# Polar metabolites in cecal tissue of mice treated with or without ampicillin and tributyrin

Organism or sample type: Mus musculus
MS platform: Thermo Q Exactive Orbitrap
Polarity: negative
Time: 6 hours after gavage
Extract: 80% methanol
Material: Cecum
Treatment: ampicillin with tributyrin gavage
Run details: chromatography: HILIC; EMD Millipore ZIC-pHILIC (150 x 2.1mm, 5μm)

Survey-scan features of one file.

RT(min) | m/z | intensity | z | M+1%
12.28 | 151.050 | 1.6e5 | - | -
12.28 | 102.056 | 9.7e4 | - | -
12.31 | 137.036 | 4.5e5 | 1 | 9
12.31 | 331.125 | 2.5e5 | 1 | 13
12.31 | 215.067 | 1.4e5 | 1 | 16
12.31 | 135.031 | 5.9e4 | - | -
12.31 | 182.057 | 5.8e4 | - | -
12.34 | 158.046 | 4.7e5 | 1 | 7
12.34 | 93.046 | 6.9e4 | - | -
12.37 | 341.073 | 1.5e5 | - | -
12.37 | 307.084 | 6.5e4 | - | -
12.38 | 454.194 | 7.5e4 | 1 | 22
12.40 | 233.078 | 1.3e5 | - | -
12.44 | 241.108 | 1.0e5 | 1 | 20
12.44 | 836.151 | 1.0e5 | 1 | 32
12.47 | 182.046 | 3.2e5 | 1 | 10
12.47 | 173.093 | 2.5e5 | - | -
12.47 | 128.960 | 1.4e5 | - | -
12.47 | 226.966 | 8.0e4 | - | -
12.50 | 173.057 | 1.9e5 | 1 | 8
12.50 | 171.078 | 5.4e4 | - | -
12.50 | 399.131 | 5.1e4 | - | -
12.53 | 214.083 | 5.2e4 | - | -
12.57 | 243.124 | 1.1e5 | 1 | 16
12.60 | 145.014 | 1.4e5 | - | -
12.60 | 595.132 | 6.7e4 | 1 | 30
12.60 | 449.152 | 6.1e4 | 1 | 18
12.63 | 111.009 | 2.1e5 | - | -
12.63 | 249.007 | 7.4e4 | - | -
12.63 | 81.046 | 5.5e4 | - | -
12.66 | 152.996 | 5.0e5 | 1 | 4
12.66 | 197.013 | 1.9e5 | - | -
12.66 | 217.108 | 1.5e5 | 1 | 11
12.66 | 254.015 | 1.0e5 | - | -
12.66 | 89.941 | 6.0e4 | - | -
12.70 | 302.073 | 6.2e4 | - | -
12.70 | 323.098 | 5.5e4 | - | -
12.73 | 163.061 | 2.6e5 | 1 | 8
12.73 | 72.993 | 1.9e5 | - | -
12.74 | 638.162 | 9.3e4 | 1 | 27
